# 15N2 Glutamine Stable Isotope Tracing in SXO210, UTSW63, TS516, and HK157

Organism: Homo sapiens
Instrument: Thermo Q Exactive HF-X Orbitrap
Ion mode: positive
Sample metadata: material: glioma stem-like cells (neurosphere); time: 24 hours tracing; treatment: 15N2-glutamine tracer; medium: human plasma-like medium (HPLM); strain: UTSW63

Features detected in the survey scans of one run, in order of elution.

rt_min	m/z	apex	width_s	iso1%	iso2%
13.44	376.935	5.5e4	29	-	-
13.44	470.850	5.3e4	26	-	-
13.44	434.866	3.7e4	96	-	-
13.44	122.073	2.8e4	25	-	-
13.44	318.933	2.4e4	22	-	-
13.46	224.826	7.6e4	16	-	-
13.46	158.165	3.4e4	21	-	-
13.46	420.830	3.3e4	9	-	-
13.46	132.076	3.1e4	8	-	-
13.46	148.096	2.3e4	12	-	-
13.46	127.086	2.2e4	15	-	-
13.48	158.092	7.9e4	15	-	-
13.48	97.039	7.9e4	89	-	-
13.48	556.852	5.6e4	109	-	-
13.48	201.071	3.5e4	29	-	-
13.48	166.051	3.2e4	43	-	-
13.48	239.138	2.1e4	11	-	-
13.50	175.123	8.5e4	16	-	-
13.50	312.899	6.5e4	8	-	-
13.50	122.078	6.0e4	29	-	-
13.50	376.899	5.1e4	15	-	-
13.50	109.076	4.3e4	79	-	-
13.50	237.992	3.5e4	15	-	-
13.50	193.133	3.3e4	51	-	-
13.50	422.863	3.0e4	13	-	-
13.50	268.131	2.6e4	48	-	-
13.50	508.001	2.6e4	13	-	-
13.50	392.909	2.4e4	12	-	-
13.52	227.060	1.1e5	110	-	-
13.52	454.813	1.1e5	97	-	-
13.52	176.115	9.7e4	26	-	-
13.52	122.106	7.4e4	77	-	-
13.52	175.161	7.3e4	18	-	-
13.52	296.925	7.1e4	16	-	-
13.52	175.075	5.8e4	19	-	-
13.52	552.832	5.4e4	19	-	-
13.52	195.122	3.7e4	28	-	-
13.52	240.094	3.3e4	70	-	-
13.52	143.106	3.3e4	13	-	-
13.52	300.859	3.0e4	78	-	-
13.52	273.959	2.7e4	15	-	-
13.52	432.886	2.3e4	27	-	-
13.52	371.996	2.2e4	12	-	-
13.52	448.834	2.2e4	9	-	-
13.52	223.997	2.1e4	7	-	-
13.54	257.932	9.8e4	12	-	-
13.54	175.114	6.6e4	15	-	-
13.54	360.863	4.6e4	22	-	-
13.54	262.977	4.5e4	76	-	-
13.54	650.392	3.7e4	20	-	-
13.54	394.874	3.7e4	41	-	-
13.54	164.091	3.2e4	23	-	-
13.54	454.868	3.1e4	5	-	-
13.54	112.112	2.6e4	20	-	-
13.54	149.059	2.1e4	8	-	-
13.56	280.982	1.1e5	139	-	-
13.56	130.097	9.6e4	20	-	-
13.56	340.949	9.0e4	85	-	-
13.56	175.114	6.3e4	15	-	-
13.56	172.152	5.1e4	62	-	-
13.56	341.017	4.7e4	44	-	-
13.56	454.856	4.3e4	55	-	-
13.56	262.887	4.1e4	14	-	-
13.56	438.883	3.9e4	25	-	-
13.56	676.798	3.2e4	67	-	-
13.56	456.811	2.7e4	8	-	-
13.56	159.112	2.0e4	13	-	-
13.57	372.100	6.5e4	28	-	-
13.57	209.012	3.8e4	47	-	-
13.57	294.876	3.5e4	57	-	-
13.57	197.100	3.4e4	6	-	-
13.57	124.085	3.3e4	34	-	-
13.57	221.070	2.9e4	20	-	-
13.57	393.907	2.5e4	26	-	-
13.57	85.076	2.4e4	5	-	-
13.57	355.010	2.1e4	16	-	-
13.57	77.579	1.8e4	9	-	-
13.59	128.070	7.9e4	51	-	-
13.59	175.162	5.5e4	12	-	-
13.59	139.050	4.0e4	46	-	-
13.59	588.798	3.4e4	12	-	-
13.59	466.139	2.8e4	13	-	-
13.59	147.076	2.5e4	8	-	-
13.59	151.096	2.2e4	13	-	-
13.61	345.086	4.1e4	62	-	-
13.61	142.035	3.6e4	75	-	-
13.61	204.097	3.2e4	65	-	-
13.61	165.990	3.0e4	11	-	-
13.61	157.988	2.2e4	9	-	-
13.61	658.786	2.0e4	9	-	-
13.63	75.055	2.1e5	8	-	-
13.63	153.063	5.2e4	14	-	-
13.63	179.990	4.4e4	41	-	-
13.63	132.076	3.9e4	39	-	-
13.63	455.813	3.6e4	41	-	-
13.63	81.044	3.2e4	18	-	-
13.63	511.855	2.2e4	11	-	-
13.65	317.933	1.7e5	138	-	-
13.65	187.037	1.6e5	97	-	-
13.65	94.045	4.4e4	43	-	-
13.65	316.954	3.7e4	11	-	-
13.65	118.065	3.5e4	109	-	-
13.65	122.088	3.4e4	79	-	-
13.65	356.068	2.3e4	21	-	-
13.65	202.068	2.2e4	7	-	-
13.67	338.907	3.3e4	107	-	-
13.67	258.951	2.0e4	13	-	-
13.69	72.081	1.5e5	244	-	-
13.69	83.061	3.8e4	19	-	-
13.69	480.851	3.3e4	44	-	-
13.69	228.195	3.1e4	7	-	-
13.69	263.081	2.8e4	64	-	-
13.69	115.094	2.4e4	9	-	-
13.69	98.918	1.9e4	11	-	-
13.71	132.101	7.9e4	11	-	-
13.71	574.761	3.5e4	18	-	-
13.71	149.059	2.6e4	15	-	-
13.71	365.206	2.3e4	12	-	-
13.71	116.107	2.3e4	11	-	-
13.71	533.837	2.2e4	14	-	-
13.73	183.061	1.3e5	200	-	-
13.73	203.060	9.4e4	111	-	-
13.73	438.839	8.7e4	133	-	-
13.73	124.039	7.5e4	56	-	-
13.73	226.179	4.7e4	39	-	-
13.73	178.035	3.9e4	23	-	-
13.73	356.891	3.3e4	14	-	-
13.73	206.066	3.2e4	101	-	-
13.75	275.977	1.8e5	107	-	-
13.75	652.840	4.4e4	41	-	-
13.75	388.226	3.4e4	6	-	-
13.75	156.990	3.3e4	15	-	-
13.77	120.023	2.9e4	33	-	-
13.77	157.133	2.9e4	25	-	-
13.77	674.760	2.7e4	19	-	-
13.77	226.042	2.7e4	9	-	-
13.77	300.961	2.6e4	12	-	-
13.77	89.055	2.5e4	182	-	-
13.77	104.107	2.4e4	12	-	-
13.77	82.945	1.9e4	11	-	-
13.79	421.172	4.9e4	47	-	-
13.79	237.992	3.2e4	12	-	-
13.79	195.087	2.7e4	26	-	-
13.81	264.010	1.1e5	138	-	-
13.81	299.060	5.0e4	25	-	-
13.81	542.813	3.4e4	62	-	-
13.81	337.941	3.4e4	22	-	-
13.81	224.062	3.3e4	60	-	-
13.81	536.817	2.2e4	8	-	-
13.81	98.975	2.0e4	11	-	-
13.83	465.141	7.2e4	127	-	-
13.83	224.824	6.8e4	16	-	-
13.83	222.083	6.2e4	83	-	-
13.83	495.881	5.7e4	77	-	-
13.83	85.051	3.6e4	26	-	-
13.83	318.932	1.8e4	12	-	-
13.85	476.795	3.0e4	62	-	-
13.85	313.112	2.8e4	36	-	-
13.85	692.771	2.2e4	22	-	-
13.85	134.117	2.2e4	14	-	-
13.85	224.127	2.0e4	15	-	-
13.85	115.050	1.9e4	12	-	-
13.87	118.068	4.7e4	55	-	-
13.87	123.080	3.7e4	14	-	-
13.87	365.206	3.1e4	11	-	-
13.87	156.113	2.6e4	20	-	-
13.87	169.133	2.1e4	35	-	-
13.87	371.996	1.9e4	12	-	-
13.89	145.008	4.2e4	48	-	-
13.89	190.071	4.1e4	78	-	-
13.89	158.921	3.0e4	35	-	-
13.89	223.000	2.1e4	20	-	-
13.91	368.894	8.6e4	90	-	-
13.91	477.872	6.2e4	9	-	-
13.91	297.959	5.7e4	42	-	-
13.91	179.990	4.5e4	12	-	-
13.91	404.175	4.0e4	78	-	-
13.91	339.970	3.8e4	54	-	-
13.91	93.021	3.4e4	53	-	-
13.91	266.865	3.3e4	49	-	-
13.91	250.037	3.1e4	15	-	-
13.91	171.131	2.6e4	27	-	-
13.91	143.106	2.6e4	13	-	-
13.91	168.945	2.5e4	19	-	-
13.91	164.929	2.1e4	27	-	-
13.91	149.070	2.0e4	12	-	-
13.93	422.863	3.2e4	36	-	-
13.93	276.976	2.2e4	8	-	-
13.93	353.933	2.1e4	12	-	-
13.94	359.027	8.4e4	89	-	-
13.94	144.065	5.4e4	28	-	-
13.94	146.081	5.4e4	77	-	-
13.94	336.944	4.1e4	20	-	-
13.94	200.893	3.5e4	12	-	-
13.94	386.151	3.2e4	27	-	-
13.94	112.112	3.1e4	15	-	-
13.94	313.933	2.6e4	19	-	-
13.94	171.137	2.5e4	11	-	-
13.94	573.825	1.9e4	13	-	-
13.96	484.826	5.4e4	86	-	-
